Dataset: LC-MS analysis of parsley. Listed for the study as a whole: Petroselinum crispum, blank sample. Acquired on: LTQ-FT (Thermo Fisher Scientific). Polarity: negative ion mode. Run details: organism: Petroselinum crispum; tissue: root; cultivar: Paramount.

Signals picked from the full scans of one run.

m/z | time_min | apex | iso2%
614.1633 | 9.53 | 1.4e4 | -
274.9621 | 9.61 | 1.4e4 | -
658.8910 | 9.65 | 1.6e4 | -
814.8669 | 9.65 | 1.4e4 | -
875.3561 | 9.69 | 1.3e4 | -
646.3939 | 9.73 | 2.5e4 | -
886.8544 | 9.73 | 2.3e4 | -
717.8821 | 9.73 | 1.5e4 | -
1101.8191 | 9.73 | 1.3e4 | -
845.3621 | 9.76 | 3.3e4 | -
587.4062 | 9.76 | 2.3e4 | -
1188.8044 | 9.76 | 1.7e4 | -
806.8682 | 9.76 | 1.7e4 | -
986.8397 | 9.76 | 1.6e4 | -
616.9077 | 9.76 | 1.3e4 | -
1060.3272 | 9.76 | 1.2e4 | -
843.8633 | 9.80 | 4.0e4 | -
732.8772 | 9.80 | 3.3e4 | -
501.4208 | 9.80 | 2.5e4 | -
658.8934 | 9.80 | 2.1e4 | -
873.3572 | 9.80 | 1.9e4 | -
1074.3235 | 9.80 | 1.8e4 | -
589.4038 | 9.80 | 1.7e4 | -
588.9117 | 9.80 | 1.6e4 | -
844.5296 | 9.80 | 1.5e4 | -
997.5040 | 9.80 | 1.5e4 | -
476.9202 | 9.80 | 1.5e4 | -
844.8620 | 9.84 | 6.7e4 | -
673.8910 | 9.84 | 6.2e4 | -
730.3810 | 9.84 | 6.0e4 | -
902.8522 | 9.84 | 4.6e4 | -
559.9114 | 9.84 | 4.5e4 | -
773.8740 | 9.84 | 4.1e4 | -
703.8846 | 9.84 | 3.7e4 | -
831.8636 | 9.84 | 3.4e4 | -
930.8479 | 9.84 | 2.6e4 | 80
889.3546 | 9.84 | 2.6e4 | -
960.3419 | 9.84 | 2.5e4 | -
601.4038 | 9.84 | 2.3e4 | -
602.9015 | 9.84 | 2.2e4 | -
561.9089 | 9.84 | 2.1e4 | -
617.3990 | 9.84 | 2.0e4 | -
943.8459 | 9.84 | 1.9e4 | -
543.9131 | 9.84 | 1.8e4 | -
958.3430 | 9.84 | 1.6e4 | -
1073.4907 | 9.84 | 1.6e4 | -
715.3843 | 9.84 | 1.6e4 | -
933.8449 | 9.84 | 1.4e4 | -
921.5148 | 9.84 | 1.3e4 | -
672.8908 | 9.86 | 7.3e4 | -
674.8886 | 9.86 | 5.5e4 | -
788.8703 | 9.86 | 4.7e4 | -
645.8953 | 9.86 | 3.5e4 | 38
558.4108 | 9.86 | 3.3e4 | -
788.3710 | 9.86 | 2.9e4 | -
815.8676 | 9.86 | 2.8e4 | -
645.3954 | 9.86 | 2.5e4 | -
988.8384 | 9.86 | 2.5e4 | -
959.3425 | 9.86 | 2.2e4 | -
614.1720 | 9.86 | 1.7e4 | -
988.1729 | 9.86 | 1.7e4 | -
875.8561 | 9.86 | 1.5e4 | -
158.9788 | 9.86 | 1.5e4 | -
806.2020 | 9.86 | 1.4e4 | -
961.8418 | 9.86 | 1.4e4 | -
835.1959 | 9.86 | 1.3e4 | -
887.8548 | 9.89 | 3.4e4 | -
588.4049 | 9.89 | 3.3e4 | -
590.8998 | 9.89 | 3.2e4 | -
618.8945 | 9.89 | 2.4e4 | -
544.4136 | 9.89 | 2.4e4 | -
1002.8351 | 9.89 | 2.3e4 | -
1187.8049 | 9.89 | 2.0e4 | -
929.8484 | 9.89 | 1.8e4 | -
1354.0154 | 9.89 | 1.6e4 | -
733.8775 | 9.89 | 1.5e4 | -
1348.9420 | 9.89 | 1.4e4 | -
276.9540 | 9.89 | 1.2e4 | -
700.8864 | 9.91 | 4.5e4 | -
901.8538 | 9.91 | 3.6e4 | -
557.9102 | 9.91 | 2.8e4 | -
760.8749 | 9.91 | 2.8e4 | -
817.3664 | 9.91 | 2.3e4 | -
945.8447 | 9.91 | 2.0e4 | -
931.3475 | 9.91 | 2.0e4 | -
1059.8267 | 9.91 | 1.9e4 | -
671.8905 | 9.91 | 1.9e4 | -
1102.8206 | 9.91 | 1.8e4 | -
1045.8299 | 9.91 | 1.5e4 | -
1015.3345 | 9.91 | 1.5e4 | -
718.3818 | 9.91 | 1.4e4 | -
600.9033 | 9.91 | 1.4e4 | -
920.8491 | 9.91 | 1.3e4 | -
657.8928 | 9.91 | 1.3e4 | -
1189.8047 | 9.91 | 1.2e4 | -
964.8358 | 9.94 | 4.7e4 | -
958.8428 | 9.94 | 4.1e4 | -
732.3792 | 9.94 | 3.0e4 | -
903.8520 | 9.94 | 2.6e4 | -
1074.8238 | 9.94 | 2.5e4 | -
832.3636 | 9.94 | 2.3e4 | -
829.8647 | 9.94 | 2.3e4 | -
614.1554 | 9.94 | 2.2e4 | -
690.9226 | 9.94 | 2.0e4 | -
1130.8148 | 9.94 | 1.6e4 | 87
643.8956 | 9.94 | 1.3e4 | -
771.8732 | 9.94 | 1.3e4 | -
961.3409 | 9.94 | 1.3e4 | -
835.8636 | 9.94 | 1.2e4 | -
807.5352 | 9.94 | 1.2e4 | -
389.9378 | 9.96 | 5.4e4 | -
701.8872 | 9.96 | 5.1e4 | -
787.8721 | 9.96 | 5.0e4 | -
786.8721 | 9.96 | 4.4e4 | -
644.8955 | 9.96 | 4.1e4 | -
758.8770 | 9.96 | 3.8e4 | -
873.8574 | 9.96 | 3.2e4 | -
888.8542 | 9.96 | 2.9e4 | -
616.3999 | 9.96 | 2.9e4 | -
659.8928 | 9.96 | 2.4e4 | -
673.2271 | 9.96 | 2.4e4 | -
921.8485 | 9.96 | 2.0e4 | -
562.0761 | 9.96 | 1.9e4 | -
603.4012 | 9.96 | 1.9e4 | -
1073.3250 | 9.96 | 1.8e4 | -
789.3702 | 9.96 | 1.7e4 | -
520.3404 | 9.96 | 1.6e4 | -
989.8374 | 9.96 | 1.6e4 | -
786.3725 | 9.96 | 1.6e4 | -
1036.1632 | 9.96 | 1.5e4 | -
789.6269 | 9.96 | 1.4e4 | -
1105.4670 | 9.96 | 1.4e4 | -
818.3658 | 9.96 | 1.3e4 | -
530.4161 | 9.96 | 1.3e4 | -
562.9052 | 9.96 | 1.2e4 | -
731.8794 | 9.99 | 7.4e4 | -
474.9226 | 9.99 | 6.3e4 | -
473.9257 | 9.99 | 6.1e4 | -
673.3905 | 9.99 | 5.3e4 | 45
560.9078 | 9.99 | 4.2e4 | -
816.8660 | 9.99 | 3.8e4 | -
772.8740 | 9.99 | 3.1e4 | -
672.3912 | 9.99 | 3.0e4 | -
158.9782 | 9.99 | 2.7e4 | -
675.8890 | 9.99 | 2.5e4 | -
900.8540 | 9.99 | 2.4e4 | -
816.3672 | 9.99 | 2.1e4 | -
872.8582 | 9.99 | 2.0e4 | -
1003.3355 | 9.99 | 1.8e4 | -
1016.3332 | 9.99 | 1.7e4 | -
702.3860 | 9.99 | 1.6e4 | -
703.3850 | 9.99 | 1.6e4 | -
959.5098 | 9.99 | 1.6e4 | -
904.3513 | 9.99 | 1.4e4 | -
758.3776 | 9.99 | 1.3e4 | -
798.2032 | 9.99 | 1.2e4 | -
702.8840 | 10.02 | 5.4e4 | -
729.3819 | 10.02 | 3.6e4 | -
390.9347 | 10.02 | 2.9e4 | -
957.8439 | 10.02 | 2.6e4 | -
388.9440 | 10.02 | 2.4e4 | -
544.9119 | 10.02 | 2.3e4 | -
530.9141 | 10.02 | 2.2e4 | -
921.1830 | 10.02 | 1.5e4 | -
610.5726 | 10.02 | 1.5e4 | -
874.5233 | 10.02 | 1.5e4 | -
1186.8057 | 10.02 | 1.4e4 | -
1103.8187 | 10.02 | 1.4e4 | -
988.3384 | 10.02 | 1.4e4 | -
1014.8340 | 10.02 | 1.3e4 | -
561.6377 | 10.02 | 1.3e4 | -
483.7233 | 10.02 | 1.3e4 | -
890.3535 | 10.02 | 1.3e4 | -
780.8623 | 10.02 | 1.3e4 | -
962.2568 | 10.05 | 3.7e4 | -
614.7436 | 10.05 | 3.6e4 | -
562.9552 | 10.05 | 3.5e4 | -
830.3649 | 10.05 | 3.2e4 | -
612.6510 | 10.05 | 3.2e4 | -
959.6912 | 10.05 | 3.0e4 | -
967.4289 | 10.05 | 2.9e4 | -
846.3614 | 10.05 | 2.8e4 | -
563.8369 | 10.05 | 2.8e4 | -
1017.8333 | 10.05 | 2.7e4 | -
677.0257 | 10.05 | 2.3e4 | -
1072.8238 | 10.05 | 2.3e4 | -
658.3937 | 10.05 | 2.1e4 | -
483.0741 | 10.05 | 2.0e4 | -
842.8632 | 10.05 | 2.0e4 | -
909.8407 | 10.05 | 1.9e4 | -
841.1352 | 10.05 | 1.8e4 | -
761.8747 | 10.05 | 1.8e4 | -
674.4884 | 10.05 | 1.8e4 | -
746.8568 | 10.05 | 1.8e4 | -
520.7167 | 10.05 | 1.8e4 | -
615.7952 | 10.05 | 1.7e4 | -
609.3925 | 10.05 | 1.7e4 | -
632.8751 | 10.05 | 1.7e4 | -
671.9702 | 10.05 | 1.6e4 | -
846.0779 | 10.05 | 1.6e4 | -
